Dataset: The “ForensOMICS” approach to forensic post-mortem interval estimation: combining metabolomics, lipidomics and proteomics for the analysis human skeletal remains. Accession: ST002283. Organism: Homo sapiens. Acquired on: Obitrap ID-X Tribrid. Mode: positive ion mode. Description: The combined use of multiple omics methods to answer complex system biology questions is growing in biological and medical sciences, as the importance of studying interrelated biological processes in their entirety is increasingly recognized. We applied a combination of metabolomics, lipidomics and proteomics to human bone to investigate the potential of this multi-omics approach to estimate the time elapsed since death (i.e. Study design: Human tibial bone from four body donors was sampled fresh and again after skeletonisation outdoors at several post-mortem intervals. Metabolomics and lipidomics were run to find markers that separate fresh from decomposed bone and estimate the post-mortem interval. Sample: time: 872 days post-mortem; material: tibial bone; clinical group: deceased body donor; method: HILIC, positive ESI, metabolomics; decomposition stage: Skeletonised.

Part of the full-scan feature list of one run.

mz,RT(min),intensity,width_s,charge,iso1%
709.9447,7.15,1.4e5,5,2,76
646.4667,7.15,1.4e5,3,-,-
553.0190,7.15,1.4e5,2,-,-
416.2847,7.15,1.3e5,3,-,-
483.3754,7.15,1.3e5,4,-,-
602.4404,7.15,1.2e5,3,-,-
705.0097,7.15,1.2e5,2,-,-
328.2319,7.15,1.1e5,6,-,-
621.7682,7.15,9.9e4,2,-,-
534.0507,7.15,9.7e4,10,-,-
740.4617,7.15,9.4e4,4,1,45
504.3365,7.15,8.7e4,2,-,-
598.0834,7.15,8.6e4,3,-,-
771.0486,7.15,8.3e4,3,-,-
467.2997,7.15,8.2e4,2,-,-
570.4556,7.15,8.2e4,2,-,-
217.1539,7.15,8.2e4,3,-,-
482.4039,7.15,8.1e4,5,-,-
127.0861,7.15,8.0e4,7,-,-
240.1797,7.15,7.8e4,4,-,-
464.6328,7.15,7.4e4,3,-,-
636.7774,7.15,7.3e4,2,-,-
739.5341,7.15,6.8e4,3,2,84
572.9310,7.15,6.7e4,3,-,-
735.0198,7.15,5.6e4,2,-,-
864.5345,7.15,5.5e4,3,-,-
800.5589,7.15,5.3e4,3,-,-
722.5077,7.15,5.3e4,4,-,-
815.0749,7.15,5.2e4,3,-,-
718.0225,7.15,5.0e4,4,-,-
761.5461,7.15,4.9e4,2,-,-
594.9447,7.15,4.9e4,7,-,-
892.5386,7.15,4.8e4,3,-,-
379.2484,7.15,4.7e4,13,-,-
921.6874,7.15,4.5e4,2,-,-
907.5604,7.15,4.4e4,10,2,69
471.8122,7.15,4.4e4,8,-,-
372.2588,7.16,1.5e5,3,-,-
841.5211,7.16,1.0e5,3,-,-
821.5672,7.16,1.0e5,5,2,102
284.2058,7.16,9.6e4,15,-,-
744.5807,7.16,8.2e4,3,-,-
460.3108,7.16,7.8e4,3,-,-
651.4821,7.16,7.7e4,4,2,49
565.3593,7.16,7.4e4,5,-,-
673.4949,7.16,7.0e4,3,-,-
585.4425,7.16,6.5e4,3,-,-
858.5992,7.16,6.3e4,2,-,-
784.4874,7.16,6.2e4,10,-,-
369.1765,7.16,6.1e4,10,-,-
629.4690,7.16,5.8e4,12,2,92
147.1123,7.16,5.8e4,9,-,-
696.0094,7.16,5.7e4,5,-,-
804.4883,7.16,5.2e4,4,-,-
945.6495,7.16,5.1e4,4,2,59
245.0404,7.16,5.0e4,3,-,-
511.8280,7.16,4.8e4,3,-,-
524.4500,7.16,4.8e4,3,-,-
342.2115,7.16,4.7e4,4,-,-
393.2090,7.16,4.7e4,21,-,-
422.3832,7.16,4.5e4,5,-,-
139.9873,7.21,1.7e5,9,-,-
143.9584,7.21,1.0e5,13,-,-
173.4589,7.21,9.8e4,2,-,-
245.1850,7.21,8.1e4,4,-,-
697.4381,7.21,6.4e4,4,-,-
524.3724,7.21,6.1e4,4,-,-
673.9962,7.21,5.1e4,4,-,-
664.4160,7.22,4.7e4,7,-,-
113.0704,7.23,7.7e4,5,-,-
385.3419,7.24,4.8e4,5,-,-
425.2136,7.24,4.5e4,4,-,-
363.2998,7.27,1.1e5,4,1,22
145.1330,7.27,1.1e5,4,-,-
117.1382,7.27,8.8e4,27,-,-
160.1327,7.27,5.6e4,6,-,-
181.0251,7.27,5.4e4,4,-,-
735.2937,7.27,5.0e4,4,-,-
128.1065,7.27,4.3e4,4,-,-
724.5155,7.27,4.2e4,4,-,-
270.1075,7.29,4.9e4,6,-,-
173.1391,7.30,1.4e5,5,-,-
312.1544,7.31,4.3e4,6,-,-
330.1649,7.32,1.1e5,6,-,-
603.1605,7.35,6.5e4,5,-,-
572.2308,7.36,1.4e5,5,1,35
594.2129,7.36,4.3e4,4,-,-
595.3071,7.36,8.4e4,5,1,31
141.0766,7.38,1.7e5,4,-,-
587.7373,7.38,9.0e4,25,-,-
173.1027,7.38,6.2e4,4,-,-
329.1486,7.39,4.1e5,5,1,20
173.4591,7.39,1.9e5,3,-,-
146.1171,7.39,1.3e5,6,-,-
553.0193,7.39,1.1e5,2,-,-
521.3342,7.39,1.1e5,2,-,-
596.3767,7.39,1.1e5,2,3,61
661.1935,7.39,9.9e4,3,-,-
611.3866,7.39,9.1e4,2,-,-
581.7003,7.39,9.0e4,5,-,-
